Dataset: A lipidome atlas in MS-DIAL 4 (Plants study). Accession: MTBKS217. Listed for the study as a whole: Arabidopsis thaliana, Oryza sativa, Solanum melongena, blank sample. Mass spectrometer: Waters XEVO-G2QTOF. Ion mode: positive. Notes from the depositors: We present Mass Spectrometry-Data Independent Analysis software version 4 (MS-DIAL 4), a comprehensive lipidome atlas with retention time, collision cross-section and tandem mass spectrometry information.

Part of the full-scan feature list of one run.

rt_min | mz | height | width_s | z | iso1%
7.79 | 449.335 | 6.7e2 | 16 | - | -
7.79 | 948.849 | 4.0e2 | 9 | - | -
7.79 | 831.734 | 3.0e2 | 13 | - | -
7.85 | 656.616 | 2.3e3 | 6 | - | -
7.85 | 676.611 | 9.0e2 | 16 | - | -
7.85 | 884.757 | 6.3e2 | 31 | - | -
7.86 | 427.370 | 1.1e3 | 14 | - | -
7.86 | 819.720 | 8.2e2 | 7 | - | -
7.86 | 747.685 | 6.5e2 | 12 | - | -
7.86 | 371.309 | 6.0e2 | 11 | - | -
7.86 | 419.321 | 5.5e2 | 11 | - | -
7.88 | 994.856 | 1.8e3 | 13 | - | -
7.88 | 925.729 | 1.0e3 | 5 | - | -
7.88 | 228.199 | 4.9e2 | 26 | - | -
7.88 | 963.791 | 2.9e2 | 9 | - | -
7.91 | 882.741 | 2.5e3 | 12 | 1 | 44
7.91 | 995.862 | 1.9e3 | 6 | - | -
7.91 | 818.731 | 1.6e3 | 13 | - | -
7.91 | 111.089 | 7.8e2 | 12 | - | -
7.91 | 837.719 | 5.0e2 | 9 | - | -
7.91 | 1038.880 | 4.2e2 | 22 | - | -
7.91 | 891.547 | 3.3e2 | 16 | - | -
7.91 | 535.576 | 3.0e2 | 10 | - | -
7.94 | 428.375 | 4.1e2 | 17 | - | -
7.98 | 1018.858 | 2.4e3 | 12 | - | -
7.98 | 930.802 | 5.4e2 | 12 | - | -
7.98 | 103.111 | 5.3e2 | 28 | - | -
7.98 | 964.870 | 4.9e2 | 15 | - | -
7.98 | 198.161 | 3.8e2 | 17 | - | -
8.01 | 680.689 | 1.6e3 | 6 | - | -
8.01 | 893.549 | 1.4e3 | 26 | - | -
8.01 | 704.642 | 1.2e3 | 7 | - | -
8.01 | 1000.860 | 1.2e3 | 6 | - | -
8.01 | 907.519 | 7.8e2 | 14 | - | -
8.01 | 757.556 | 6.2e2 | 23 | - | -
8.05 | 987.847 | 1.3e3 | 7 | - | -
8.05 | 914.818 | 9.5e2 | 13 | - | -
8.05 | 1036.865 | 9.5e2 | 13 | 1 | 52
8.08 | 897.662 | 1.9e3 | 8 | - | -
8.08 | 966.820 | 1.9e3 | 12 | - | -
8.08 | 940.795 | 1.9e3 | 12 | - | -
8.08 | 910.777 | 1.7e3 | 8 | - | -
8.08 | 953.806 | 1.0e3 | 7 | - | -
8.08 | 971.790 | 7.7e2 | 8 | - | -
8.08 | 714.516 | 6.9e2 | 23 | 1 | 36
8.08 | 968.817 | 6.5e2 | 9 | - | -
8.10 | 195.124 | 8.3e2 | 14 | - | -
8.10 | 886.763 | 8.1e2 | 9 | - | -
8.10 | 945.849 | 6.4e2 | 12 | - | -
8.10 | 998.822 | 5.1e2 | 6 | - | -
8.10 | 910.807 | 4.7e2 | 16 | - | -
8.10 | 1010.850 | 4.0e2 | 19 | - | -
8.10 | 690.495 | 3.3e2 | 14 | - | -
8.15 | 734.661 | 2.6e3 | 9 | 1 | 64
8.15 | 981.813 | 1.1e3 | 6 | 1 | 55
8.15 | 279.158 | 9.6e2 | 39 | - | -
8.15 | 419.308 | 6.0e2 | 8 | - | -
8.15 | 688.489 | 4.0e2 | 7 | - | -
8.17 | 1057.873 | 2.2e3 | 9 | 1 | 86
8.17 | 755.731 | 1.0e3 | 8 | - | -
8.17 | 450.351 | 5.0e2 | 15 | - | -
8.17 | 413.262 | 3.1e2 | 11 | - | -
8.19 | 926.812 | 1.4e3 | 4 | - | -
8.19 | 936.794 | 1.1e3 | 9 | - | -
8.19 | 911.763 | 8.9e2 | 9 | - | -
8.19 | 979.811 | 7.5e2 | 8 | - | -
8.19 | 690.516 | 7.1e2 | 30 | - | -
8.19 | 605.612 | 6.5e2 | 10 | - | -
8.19 | 125.108 | 4.1e2 | 27 | - | -
8.19 | 1011.861 | 4.0e2 | 9 | - | -
8.19 | 723.668 | 3.7e2 | 8 | - | -
8.19 | 710.732 | 3.5e2 | 6 | - | -
8.19 | 995.828 | 3.3e2 | 19 | - | -
8.21 | 950.811 | 2.1e3 | 11 | 1 | 79
8.21 | 714.666 | 6.3e2 | 9 | - | -
8.21 | 449.341 | 6.1e2 | 32 | - | -
8.21 | 922.553 | 5.9e2 | 5 | - | -
8.21 | 689.691 | 4.8e2 | 6 | - | -
8.25 | 884.774 | 2.5e3 | 9 | 1 | 63
8.25 | 735.731 | 1.7e3 | 6 | - | -
8.25 | 725.677 | 1.1e3 | 12 | - | -
8.25 | 773.519 | 8.4e2 | 8 | - | -
8.25 | 736.748 | 8.3e2 | 7 | - | -
8.25 | 151.095 | 6.5e2 | 15 | - | -
8.25 | 795.723 | 6.1e2 | 5 | - | -
8.25 | 993.891 | 5.9e2 | 14 | - | -
8.25 | 962.836 | 5.1e2 | 14 | - | -
8.25 | 129.109 | 3.4e2 | 9 | - | -
8.27 | 992.876 | 1.5e3 | 8 | 1 | 91
8.27 | 852.718 | 1.3e3 | 7 | - | -
8.27 | 680.690 | 1.2e3 | 9 | 1 | 33
8.27 | 721.722 | 6.8e2 | 6 | - | -
8.27 | 549.529 | 5.8e2 | 10 | - | -
8.27 | 662.587 | 4.9e2 | 9 | - | -
8.30 | 988.858 | 2.5e3 | 9 | - | -
8.30 | 873.658 | 1.9e3 | 8 | - | -
8.30 | 967.833 | 1.2e3 | 10 | - | -
8.30 | 367.336 | 1.1e3 | 10 | - | -
8.30 | 929.786 | 9.9e2 | 10 | - | -
8.30 | 910.780 | 9.6e2 | 14 | - | -
8.30 | 251.186 | 9.2e2 | 50 | - | -
8.30 | 903.833 | 5.5e2 | 13 | - | -
8.30 | 873.967 | 4.1e2 | 6 | - | -
8.30 | 963.646 | 3.0e2 | 13 | - | -
8.30 | 931.810 | 3.0e2 | 6 | - | -
8.33 | 943.824 | 1.9e3 | 11 | - | -
8.33 | 873.575 | 1.6e3 | 8 | - | -
8.33 | 1002.869 | 9.6e2 | 10 | 1 | 75
8.33 | 371.315 | 4.1e2 | 11 | - | -
8.33 | 139.122 | 3.7e2 | 37 | - | -
8.33 | 957.831 | 3.6e2 | 11 | - | -
8.36 | 970.833 | 6.9e2 | 8 | - | -
8.36 | 1029.884 | 6.0e2 | 9 | - | -
8.38 | 1014.870 | 2.5e3 | 12 | - | -
8.38 | 899.679 | 1.6e3 | 9 | - | -
8.38 | 954.814 | 1.6e3 | 6 | - | -
8.38 | 986.825 | 6.6e2 | 12 | - | -
8.38 | 921.734 | 6.1e2 | 8 | - | -
8.38 | 780.556 | 5.8e2 | 11 | - | -
8.38 | 987.845 | 5.5e2 | 6 | - | -
8.38 | 984.842 | 2.8e2 | 7 | - | -
8.40 | 919.715 | 2.3e3 | 9 | 1 | 61
8.40 | 409.383 | 1.6e3 | 15 | 1 | 35
8.40 | 912.812 | 1.5e3 | 9 | - | -
8.40 | 861.765 | 1.3e3 | 13 | - | -
8.40 | 972.826 | 1.2e3 | 10 | 1 | 61
8.40 | 834.748 | 1.1e3 | 8 | 1 | 65
8.40 | 1010.876 | 8.4e2 | 9 | - | -
8.40 | 955.859 | 5.8e2 | 7 | - | -
8.40 | 983.852 | 5.4e2 | 11 | - | -
8.40 | 199.170 | 4.5e2 | 11 | - | -
8.40 | 1011.892 | 4.4e2 | 12 | - | -
8.40 | 710.477 | 3.1e2 | 20 | - | -
8.40 | 907.538 | 2.8e2 | 6 | - | -
8.42 | 860.773 | 1.6e3 | 11 | - | -
8.42 | 824.749 | 5.9e2 | 7 | - | -
8.42 | 796.734 | 3.6e2 | 11 | - | -
8.44 | 736.681 | 2.3e3 | 6 | - | -
8.44 | 170.127 | 1.7e3 | 10 | - | -
8.44 | 167.031 | 5.0e2 | 14 | - | -
8.44 | 752.716 | 3.1e2 | 9 | - | -
8.46 | 670.649 | 9.8e2 | 4 | - | -
8.46 | 1035.863 | 4.4e2 | 5 | - | -
8.48 | 924.590 | 1.5e3 | 7 | - | -
8.48 | 125.107 | 6.0e2 | 7 | - | -
8.48 | 151.098 | 4.7e2 | 29 | - | -
8.48 | 485.428 | 3.6e2 | 11 | - | -
8.48 | 169.131 | 3.1e2 | 20 | - | -
8.50 | 953.826 | 2.3e3 | 14 | - | -
8.50 | 938.812 | 2.0e3 | 8 | - | -
8.50 | 980.835 | 2.0e3 | 7 | - | -
8.50 | 982.826 | 1.0e3 | 12 | - | -
8.50 | 996.892 | 1.0e3 | 8 | - | -
8.50 | 822.765 | 8.2e2 | 9 | - | -
8.50 | 763.711 | 7.1e2 | 7 | - | -
8.50 | 924.424 | 5.7e2 | 7 | - | -
8.52 | 996.853 | 1.9e3 | 11 | 1 | 26
8.52 | 199.167 | 5.3e2 | 5 | - | -
8.52 | 393.283 | 4.3e2 | 19 | - | -
8.52 | 228.196 | 4.1e2 | 12 | - | -
8.55 | 894.529 | 5.0e2 | 19 | - | -
8.55 | 688.491 | 3.7e2 | 7 | - | -
8.55 | 972.848 | 3.1e2 | 9 | - | -
8.56 | 863.807 | 7.0e2 | 9 | - | -
8.58 | 964.850 | 2.0e3 | 5 | - | -
8.58 | 862.792 | 1.7e3 | 5 | - | -
8.58 | 664.598 | 1.6e3 | 22 | - | -
8.58 | 855.722 | 1.1e3 | 5 | - | -
8.58 | 912.799 | 1.0e3 | 11 | - | -
8.58 | 129.102 | 1.0e3 | 78 | - | -
8.58 | 919.813 | 9.1e2 | 9 | - | -
8.58 | 1036.895 | 8.7e2 | 12 | - | -
8.58 | 955.774 | 7.9e2 | 9 | - | -
8.58 | 784.555 | 6.2e2 | 11 | - | -
8.61 | 912.781 | 6.3e2 | 7 | - | -
8.61 | 228.200 | 5.3e2 | 17 | - | -
8.61 | 810.759 | 4.3e2 | 14 | 1 | 79
8.64 | 991.857 | 2.2e3 | 7 | - | -
8.64 | 690.628 | 2.0e3 | 7 | - | -
8.64 | 990.871 | 1.9e3 | 9 | - | -
8.64 | 949.827 | 5.1e2 | 5 | - | -
8.64 | 1005.887 | 4.9e2 | 13 | - | -
8.64 | 395.372 | 4.5e2 | 9 | - | -
8.64 | 538.447 | 4.1e2 | 17 | - | -
8.64 | 338.346 | 4.0e2 | 12 | - | -
8.64 | 897.719 | 3.9e2 | 9 | - | -
8.64 | 128.108 | 3.8e2 | 19 | - | -
8.64 | 905.833 | 3.7e2 | 14 | - | -
8.64 | 187.129 | 3.0e2 | 13 | - | -
8.67 | 728.677 | 2.6e3 | 9 | - | -
8.67 | 874.685 | 1.3e3 | 9 | - | -
8.67 | 944.819 | 9.4e2 | 18 | - | -
8.67 | 907.789 | 6.9e2 | 14 | - | -
8.67 | 755.729 | 5.3e2 | 15 | - | -
8.71 | 1016.867 | 2.7e3 | 13 | - | -
8.71 | 834.709 | 1.5e3 | 11 | - | -
8.71 | 778.739 | 2.8e2 | 16 | - | -
8.73 | 921.728 | 1.8e3 | 9 | - | -
8.73 | 1002.863 | 1.3e3 | 9 | - | -
8.73 | 737.686 | 1.2e3 | 7 | - | -
8.73 | 914.810 | 1.2e3 | 12 | - | -
8.73 | 711.679 | 7.3e2 | 9 | - | -
8.73 | 1018.887 | 5.8e2 | 13 | - | -
8.73 | 234.055 | 3.2e2 | 12 | - | -
8.75 | 862.773 | 1.2e3 | 12 | - | -
8.75 | 717.635 | 1.0e3 | 12 | - | -
8.75 | 1055.861 | 8.3e2 | 9 | - | -
8.75 | 958.865 | 4.8e2 | 15 | - | -
8.75 | 683.647 | 4.4e2 | 15 | - | -
8.79 | 1042.898 | 2.7e3 | 13 | 1 | 54
8.79 | 577.553 | 2.5e3 | 17 | - | -
8.79 | 595.561 | 2.3e3 | 10 | - | -
8.79 | 926.971 | 2.0e3 | 8 | - | -
8.79 | 996.860 | 1.7e3 | 11 | - | -
8.79 | 948.751 | 1.4e3 | 9 | - | -
8.79 | 682.652 | 1.4e3 | 11 | - | -
8.79 | 940.819 | 1.3e3 | 11 | - | -
8.79 | 970.886 | 1.3e3 | 20 | - | -
8.79 | 998.856 | 1.1e3 | 6 | - | -
8.79 | 982.838 | 1.0e3 | 9 | - | -
8.79 | 1017.837 | 8.7e2 | 16 | - | -
8.79 | 740.710 | 8.4e2 | 11 | - | -
8.79 | 718.650 | 4.0e2 | 17 | - | -
8.82 | 147.932 | 2.3e3 | 11 | - | -
8.82 | 881.792 | 2.1e3 | 7 | - | -
8.82 | 545.510 | 2.1e3 | 6 | - | -
8.82 | 149.931 | 2.0e3 | 11 | - | -
8.82 | 1056.911 | 1.7e3 | 11 | - | -
8.82 | 395.364 | 1.7e3 | 17 | 1 | 34
8.82 | 738.698 | 1.6e3 | 10 | - | -
8.82 | 894.544 | 1.4e3 | 12 | - | -
8.82 | 712.490 | 1.4e3 | 13 | - | -
8.82 | 1020.876 | 1.1e3 | 7 | 1 | 27
8.82 | 537.448 | 1.1e3 | 11 | - | -
8.82 | 907.514 | 8.9e2 | 9 | 1 | 40
8.82 | 756.555 | 8.7e2 | 14 | 1 | 33
8.82 | 854.784 | 7.8e2 | 11 | - | -
8.82 | 957.841 | 7.1e2 | 11 | - | -
8.82 | 690.528 | 4.6e2 | 9 | - | -
8.82 | 782.558 | 4.5e2 | 18 | - | -
8.82 | 203.180 | 3.5e2 | 8 | - | -
8.82 | 863.757 | 3.5e2 | 13 | - | -
8.86 | 188.959 | 2.4e3 | 11 | - | -
8.86 | 190.959 | 2.2e3 | 13 | - | -
8.86 | 964.829 | 2.1e3 | 17 | - | -
8.86 | 872.580 | 2.0e3 | 20 | - | -
8.86 | 149.024 | 1.7e3 | 77 | - | -
8.86 | 997.892 | 7.8e2 | 18 | - | -
8.86 | 710.474 | 4.3e2 | 21 | - | -
8.86 | 1005.862 | 4.2e2 | 15 | - | -
8.86 | 1038.985 | 3.2e2 | 10 | - | -
8.86 | 784.542 | 2.8e2 | 13 | - | -
8.86 | 338.337 | 2.8e2 | 17 | - | -
8.89 | 367.335 | 2.3e3 | 7 | - | -
8.89 | 995.868 | 1.8e3 | 23 | - | -
8.89 | 764.532 | 1.3e3 | 13 | - | -
8.89 | 824.764 | 1.1e3 | 9 | - | -
8.89 | 279.156 | 1.1e3 | 15 | - | -
8.89 | 714.511 | 8.6e2 | 19 | - | -
8.89 | 758.566 | 6.1e2 | 11 | - | -
8.89 | 803.740 | 5.5e2 | 5 | - | -
8.89 | 209.083 | 4.6e2 | 19 | - | -
8.89 | 171.132 | 4.5e2 | 13 | - | -
8.89 | 228.195 | 3.8e2 | 14 | - | -
8.91 | 891.810 | 1.6e3 | 13 | - | -
8.91 | 776.722 | 1.0e3 | 19 | - | -
8.91 | 171.144 | 5.7e2 | 9 | - | -
8.91 | 915.783 | 5.5e2 | 13 | - | -
8.91 | 393.292 | 4.8e2 | 18 | - | -
8.93 | 995.880 | 2.6e3 | 9 | 1 | 86
8.93 | 958.787 | 2.4e3 | 5 | 1 | 22
8.93 | 892.827 | 1.3e3 | 9 | - | -
8.93 | 973.764 | 1.2e3 | 7 | - | -
8.93 | 1068.912 | 1.0e3 | 8 | - | -
8.93 | 727.714 | 6.3e2 | 12 | - | -
8.93 | 1010.885 | 5.1e2 | 8 | - | -
8.93 | 690.487 | 3.9e2 | 11 | - | -
8.96 | 980.856 | 1.7e3 | 7 | 1 | 76
8.96 | 981.876 | 1.2e3 | 11 | - | -
8.96 | 777.723 | 8.9e2 | 9 | - | -
8.96 | 1008.872 | 8.0e2 | 13 | - | -
8.96 | 892.801 | 3.8e2 | 13 | - | -
8.96 | 234.054 | 2.8e2 | 16 | - | -
8.98 | 698.680 | 1.6e3 | 6 | - | -
8.98 | 765.717 | 8.7e2 | 10 | - | -
8.98 | 151.097 | 7.6e2 | 31 | - | -
8.98 | 1007.911 | 3.1e2 | 10 | - | -
9.01 | 992.884 | 1.8e3 | 7 | - | -
9.01 | 791.750 | 1.4e3 | 7 | - | -
9.01 | 940.858 | 5.3e2 | 7 | - | -
9.01 | 837.733 | 5.2e2 | 5 | - | -
9.01 | 880.835 | 4.8e2 | 7 | - | -
9.01 | 705.643 | 3.4e2 | 7 | - | -
9.02 | 914.818 | 2.3e3 | 9 | - | -
9.02 | 883.765 | 7.3e2 | 7 | - | -
9.02 | 941.844 | 6.7e2 | 8 | - | -
9.02 | 714.503 | 6.2e2 | 18 | - | -
9.04 | 916.832 | 1.9e3 | 9 | - | -
9.04 | 726.700 | 1.6e3 | 21 | - | -
9.04 | 195.123 | 3.9e2 | 16 | - | -
9.04 | 866.797 | 3.8e2 | 9 | - | -
9.04 | 676.612 | 3.4e2 | 7 | - | -
9.05 | 816.763 | 1.5e3 | 12 | - | -
9.05 | 1032.924 | 9.2e2 | 4 | - | -
9.05 | 890.548 | 5.6e2 | 5 | - | -
9.07 | 972.862 | 2.5e3 | 14 | 1 | 52
9.07 | 903.700 | 2.0e3 | 9 | - | -
9.07 | 923.750 | 2.0e3 | 5 | - | -
9.07 | 450.357 | 3.2e2 | 9 | - | -
9.10 | 279.163 | 8.5e2 | 6 | - | -
9.10 | 199.165 | 3.4e2 | 13 | - | -
9.14 | 844.782 | 2.4e3 | 12 | - | -
9.14 | 1045.925 | 1.8e3 | 16 | 1 | 39
9.14 | 605.589 | 1.4e3 | 7 | - | -
9.14 | 987.859 | 7.2e2 | 9 | - | -
9.14 | 690.510 | 4.7e2 | 18 | - | -
9.14 | 986.885 | 3.8e2 | 10 | - | -
9.18 | 921.818 | 1.7e3 | 8 | - | -
9.18 | 998.876 | 1.4e3 | 14 | 1 | 62
9.18 | 893.538 | 1.1e3 | 10 | - | -
9.18 | 967.862 | 1.1e3 | 9 | - | -
9.18 | 1044.929 | 1.1e3 | 15 | - | -
9.18 | 758.582 | 8.4e2 | 11 | - | -
9.18 | 935.768 | 6.9e2 | 8 | - | -
9.18 | 1002.876 | 6.4e2 | 14 | - | -
9.18 | 195.124 | 5.6e2 | 22 | - | -
9.18 | 715.507 | 3.9e2 | 12 | - | -
9.21 | 949.762 | 1.5e3 | 14 | 1 | 47
9.21 | 171.150 | 8.1e2 | 70 | - | -
9.21 | 966.841 | 7.3e2 | 16 | - | -
9.21 | 1012.912 | 6.8e2 | 16 | - | -
9.25 | 1024.898 | 2.4e3 | 10 | - | -
9.25 | 714.669 | 2.1e3 | 8 | - | -
9.25 | 706.650 | 1.5e3 | 16 | - | -
9.25 | 975.773 | 1.2e3 | 10 | - | -
9.25 | 643.632 | 7.2e2 | 10 | 1 | 33
9.25 | 663.662 | 4.7e2 | 12 | - | -
9.25 | 237.171 | 4.1e2 | 20 | - | -
9.25 | 1071.963 | 4.1e2 | 13 | - | -
9.28 | 985.868 | 1.2e3 | 14 | - | -
9.28 | 986.854 | 5.6e2 | 14 | - | -
9.28 | 912.834 | 5.5e2 | 12 | - | -
9.28 | 1029.898 | 3.7e2 | 9 | 1 | 66
9.28 | 913.823 | 3.2e2 | 12 | - | -
9.28 | 171.133 | 3.1e2 | 19 | - | -
9.28 | 856.805 | 3.1e2 | 18 | - | -
9.31 | 917.808 | 1.0e3 | 12 | - | -
9.31 | 869.795 | 7.7e2 | 7 | - | -
9.31 | 691.498 | 6.2e2 | 7 | - | -
9.31 | 199.179 | 3.1e2 | 18 | - | -
9.33 | 916.837 | 2.6e3 | 6 | - | -
9.33 | 978.863 | 1.5e3 | 14 | - | -
9.33 | 371.319 | 4.4e2 | 16 | - | -
9.33 | 714.489 | 4.1e2 | 10 | - | -
9.35 | 427.378 | 1.2e3 | 59 | - | -
9.35 | 1033.870 | 9.8e2 | 8 | - | -
9.35 | 917.851 | 9.7e2 | 10 | - | -
9.35 | 1034.888 | 7.6e2 | 8 | - | -
9.35 | 449.336 | 6.7e2 | 27 | - | -
9.36 | 383.365 | 1.7e3 | 10 | - | -
9.36 | 852.804 | 6.4e2 | 8 | - | -
9.36 | 167.034 | 5.5e2 | 34 | - | -
9.36 | 156.138 | 3.8e2 | 9 | - | -
9.36 | 428.373 | 3.8e2 | 14 | - | -
9.36 | 1005.870 | 3.6e2 | 12 | - | -
9.36 | 169.131 | 3.5e2 | 10 | - | -
9.39 | 880.838 | 2.1e3 | 9 | - | -
9.39 | 919.842 | 1.7e3 | 7 | - | -
9.39 | 883.793 | 1.2e3 | 10 | - | -
9.39 | 969.649 | 3.8e2 | 7 | - | -
9.41 | 1021.895 | 1.7e3 | 16 | - | -
9.41 | 754.731 | 1.6e3 | 5 | - | -
9.41 | 536.433 | 1.5e3 | 7 | - | -
9.41 | 921.828 | 1.2e3 | 9 | - | -
9.41 | 994.830 | 8.8e2 | 10 | - | -
9.41 | 728.721 | 7.6e2 | 10 | - | -
9.44 | 804.759 | 1.6e3 | 8 | - | -
9.44 | 188.957 | 1.4e3 | 37 | - | -
9.44 | 893.545 | 1.0e3 | 10 | 1 | 39
9.44 | 712.483 | 4.7e2 | 20 | - | -
9.44 | 780.550 | 4.2e2 | 6 | - | -
9.44 | 338.344 | 4.2e2 | 14 | - | -
9.44 | 907.523 | 3.5e2 | 10 | - | -
9.47 | 909.781 | 2.2e3 | 10 | - | -
9.47 | 395.365 | 2.2e3 | 9 | 1 | 37
9.47 | 942.851 | 2.0e3 | 9 | - | -
9.47 | 907.640 | 1.2e3 | 12 | - | -
9.47 | 909.644 | 1.2e3 | 9 | - | -
9.47 | 714.507 | 1.1e3 | 13 | - | -
9.47 | 1020.909 | 7.9e2 | 14 | - | -
9.47 | 268.228 | 7.7e2 | 9 | - | -
9.47 | 450.349 | 5.3e2 | 23 | - | -
9.47 | 948.886 | 5.1e2 | 12 | - | -
9.47 | 688.487 | 4.5e2 | 11 | - | -
9.47 | 756.555 | 4.5e2 | 16 | - | -
9.50 | 969.870 | 1.9e3 | 11 | - | -
9.50 | 968.866 | 1.8e3 | 18 | - | -
9.50 | 944.860 | 1.3e3 | 14 | - | -
9.50 | 674.677 | 8.4e2 | 14 | - | -
9.50 | 722.678 | 6.7e2 | 9 | - | -
